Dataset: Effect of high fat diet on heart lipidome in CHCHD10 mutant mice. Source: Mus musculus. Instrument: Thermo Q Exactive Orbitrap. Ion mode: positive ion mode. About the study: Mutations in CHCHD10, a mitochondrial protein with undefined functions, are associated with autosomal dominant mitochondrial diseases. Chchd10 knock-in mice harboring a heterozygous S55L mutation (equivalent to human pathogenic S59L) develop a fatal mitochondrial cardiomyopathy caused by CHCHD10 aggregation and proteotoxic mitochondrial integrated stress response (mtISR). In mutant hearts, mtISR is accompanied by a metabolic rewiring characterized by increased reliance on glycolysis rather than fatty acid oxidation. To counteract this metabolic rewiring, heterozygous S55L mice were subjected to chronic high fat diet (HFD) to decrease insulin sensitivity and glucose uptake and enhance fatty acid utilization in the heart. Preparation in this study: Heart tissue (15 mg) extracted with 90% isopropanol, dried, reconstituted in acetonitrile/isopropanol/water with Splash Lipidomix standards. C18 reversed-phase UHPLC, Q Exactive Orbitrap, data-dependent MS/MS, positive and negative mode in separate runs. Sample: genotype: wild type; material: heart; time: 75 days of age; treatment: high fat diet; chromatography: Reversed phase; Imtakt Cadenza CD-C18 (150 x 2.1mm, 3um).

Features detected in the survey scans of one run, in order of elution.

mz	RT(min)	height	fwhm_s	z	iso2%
492.367	5.38	3.6e5	11	1	-
666.478	5.40	3.0e5	16	1	-
322.235	5.40	2.2e5	7	-	-
570.355	5.42	4.5e6	7	1	6
580.441	5.42	7.3e5	7	1	-
512.334	5.42	3.3e5	8	1	-
399.250	5.42	3.3e5	7	-	-
554.368	5.42	3.1e5	8	1	-
592.337	5.42	2.8e5	7	1	-
366.336	5.44	1.1e6	7	1	-
582.295	5.44	2.8e5	7	1	-
622.452	5.44	2.6e5	19	1	-
502.292	5.46	4.4e6	7	1	4
572.334	5.46	1.4e6	7	1	-
524.274	5.46	7.6e5	7	1	-
361.273	5.46	3.5e5	7	1	-
279.159	5.46	3.3e5	10	1	-
546.256	5.46	2.2e5	8	-	-
554.287	5.48	3.3e6	7	1	7
576.269	5.48	5.1e5	7	1	-
536.416	5.48	4.2e5	7	1	-
293.211	5.50	2.9e5	10	-	-
578.426	5.50	2.2e5	13	-	-
639.343	5.52	7.0e5	10	1	-
282.279	5.54	3.0e6	8	1	-
300.289	5.54	1.8e6	7	1	-
491.373	5.54	2.6e5	10	2	-
964.713	5.54	2.3e5	8	1	-
478.292	5.56	1.3e6	7	1	5
593.301	5.56	9.7e5	8	1	-
950.384	5.56	4.0e5	10	1	-
512.394	5.56	3.5e5	7	1	-
337.273	5.56	2.5e5	8	1	-
542.321	5.58	3.5e6	7	1	-
430.352	5.58	9.6e5	10	1	-
558.295	5.58	9.1e5	7	1	10
548.334	5.58	3.3e5	7	1	-
500.273	5.58	3.0e5	7	1	-
627.299	5.58	2.3e5	7	-	-
470.384	5.60	2.0e6	7	1	5
528.308	5.60	7.9e5	7	1	-
295.226	5.60	4.7e5	14	-	-
598.350	5.60	4.1e5	7	1	-
317.208	5.60	2.4e5	14	-	-
902.816	5.62	4.2e5	57	-	-
877.803	5.62	3.0e5	62	1	-
900.800	5.62	2.3e5	62	-	-
875.788	5.62	2.3e5	62	-	-
850.784	5.62	2.3e5	57	1	23
296.258	5.62	2.1e5	8	-	-
450.357	5.64	1.5e6	7	1	4
530.287	5.64	1.0e6	7	1	-
482.324	5.64	8.1e5	7	1	-
314.269	5.64	5.9e5	7	1	-
336.250	5.64	2.5e5	7	-	-
268.104	5.64	2.2e5	18	-	-
284.331	5.66	2.1e6	8	1	-
569.302	5.66	1.8e6	8	1	5
591.283	5.68	4.8e5	8	1	-
394.329	5.68	3.1e5	7	1	-
520.393	5.68	2.8e5	13	2	-
385.178	5.68	2.3e5	21	1	-
546.355	5.70	2.3e6	8	1	6
372.347	5.70	3.7e5	7	1	-
874.784	5.70	2.9e5	62	-	-
619.317	5.70	2.7e5	10	1	-
354.336	5.70	2.3e5	7	1	-
570.355	5.72	5.3e6	8	1	7
810.600	5.72	8.6e5	6	1	17
786.600	5.72	8.4e5	7	1	-
788.615	5.72	6.8e5	5	1	-
760.584	5.72	5.5e5	6	1	-
876.800	5.72	5.3e5	89	-	-
592.337	5.72	3.5e5	8	1	-
834.600	5.72	3.1e5	7	1	-
806.569	5.72	2.4e5	7	1	-
758.569	5.72	2.2e5	6	1	-
905.834	5.72	2.2e5	49	-	-
298.347	5.72	2.2e5	7	1	-
634.452	5.72	2.2e5	10	1	-
478.293	5.74	1.1e6	8	-	-
903.819	5.74	2.6e5	95	-	-
456.368	5.76	3.0e5	13	1	-
645.333	5.78	1.1e6	10	1	9
339.289	5.78	6.1e5	8	1	-
494.384	5.78	4.9e5	10	1	-
667.315	5.78	3.4e5	8	1	-
556.303	5.78	3.3e5	7	1	-
800.573	5.78	2.7e5	8	1	-
533.285	5.78	2.5e5	7	-	-
595.317	5.82	1.4e6	10	1	6
515.384	5.82	5.4e5	7	1	-
756.546	5.82	5.1e5	7	1	-
904.830	5.82	3.6e5	72	-	-
617.299	5.82	3.5e5	10	1	-
302.305	5.84	9.4e5	7	1	-
508.340	5.84	2.7e5	8	1	-
284.294	5.84	2.2e5	8	-	-
549.415	5.86	3.0e5	8	2	-
598.349	5.86	2.5e5	7	1	-
712.520	5.88	8.5e5	7	1	11
528.308	5.90	1.3e6	8	1	5
550.290	5.90	3.1e5	8	1	-
342.336	5.94	1.6e6	7	1	-
476.373	5.94	1.5e6	7	1	7
668.494	5.94	8.6e5	7	1	10
270.315	5.96	1.8e6	8	1	-
518.321	5.96	1.3e6	7	1	-
534.295	5.96	2.3e5	7	1	-
450.357	5.98	4.5e6	8	1	4
319.224	5.98	5.8e5	10	1	-
297.242	5.98	5.4e5	10	1	-
621.333	5.98	4.3e5	10	1	-
279.232	5.98	3.7e5	8	1	-
256.299	6.00	8.0e5	8	1	-
624.467	6.00	7.5e5	8	1	7
572.371	6.02	2.1e6	8	1	7
491.292	6.02	3.3e5	7	1	-
596.355	6.02	3.0e5	8	1	-
732.546	6.02	2.8e5	7	1	-
578.436	6.02	2.4e5	8	2	-
610.371	6.04	5.8e5	7	1	-
368.352	6.06	3.8e6	7	1	4
393.239	6.06	7.0e5	10	1	-
433.232	6.06	3.2e5	7	-	-
556.303	6.06	2.2e5	7	-	-
580.441	6.08	7.5e5	7	1	-
688.520	6.10	2.6e5	9	1	-
466.350	6.10	2.2e5	7	-	-
417.336	6.12	2.7e5	7	-	-
607.457	6.12	2.5e5	9	2	-
350.305	6.12	2.2e5	14	-	-
629.315	6.12	2.2e5	9	-	-
545.340	6.14	9.8e5	8	-	-
560.310	6.14	9.6e5	7	-	-
488.394	6.14	3.2e5	7	-	-
399.358	6.16	4.7e5	8	-	-
412.342	6.16	3.1e5	9	-	-
636.386	6.16	2.6e5	7	-	-
991.670	6.18	3.6e6	6	1	18
1013.653	6.18	1.9e6	6	1	-
580.360	6.18	1.2e6	11	1	-
478.328	6.18	1.2e6	6	-	-
586.308	6.18	8.9e5	8	1	-
580.293	6.18	6.5e5	8	1	-
536.415	6.18	5.1e5	7	1	-
515.313	6.18	4.6e5	6	-	-
644.494	6.18	3.9e5	7	1	-
651.445	6.18	3.8e5	6	-	-
602.274	6.18	2.5e5	7	-	-
313.273	6.18	2.4e5	17	-	-
659.248	6.18	2.2e5	7	-	-
603.298	6.20	1.1e6	8	1	-
414.357	6.20	8.5e5	9	-	-
786.598	6.20	6.5e5	8	-	-
526.431	6.20	4.9e5	81	-	-
600.365	6.20	3.3e5	8	-	-
619.272	6.20	3.2e5	6	-	-
576.280	6.20	2.7e5	6	-	-
530.323	6.22	5.1e5	13	-	-
638.279	6.22	4.9e5	7	-	-
594.375	6.26	1.5e6	12	1	-
600.467	6.26	4.3e5	13	-	-
492.389	6.26	3.5e5	6	-	-
1024.730	6.28	3.0e6	6	1	18
642.366	6.28	2.9e5	9	-	-
1079.771	6.30	5.0e6	6	1	21
636.358	6.30	1.4e6	9	1	-
1046.711	6.30	1.3e6	7	1	-
1015.743	6.30	8.2e5	6	1	-
1078.765	6.30	6.7e5	5	-	-
1037.724	6.30	6.7e5	7	1	-
671.337	6.30	5.2e5	9	-	-
620.391	6.30	5.2e5	7	-	-
613.352	6.30	5.1e5	9	1	-
550.351	6.30	4.6e5	5	-	-
641.358	6.30	3.9e5	6	-	-
550.374	6.31	3.0e6	8	-	-
548.370	6.31	2.5e6	8	1	-
1050.746	6.31	1.9e6	6	1	28
1056.783	6.31	1.3e6	6	-	-
346.333	6.31	1.3e6	7	1	-
595.316	6.31	1.2e6	11	1	-
527.386	6.31	1.2e6	7	-	-
1072.727	6.31	1.1e6	6	-	-
619.367	6.31	1.1e6	9	1	-
566.347	6.31	8.5e5	8	-	-
1095.745	6.31	5.2e5	6	-	-
684.504	6.31	4.6e5	7	-	-
692.308	6.31	3.8e5	7	-	-
609.339	6.31	3.7e5	7	-	-
587.453	6.31	3.3e5	6	-	-
660.467	6.31	2.4e5	7	-	-
544.336	6.33	5.2e6	8	1	4
485.289	6.33	2.8e6	7	1	7
502.316	6.33	1.4e6	8	1	-
286.310	6.33	5.1e5	9	-	-
556.441	6.33	5.0e5	13	-	-
614.483	6.33	4.5e5	64	-	-
628.316	6.33	3.6e5	5	1	-
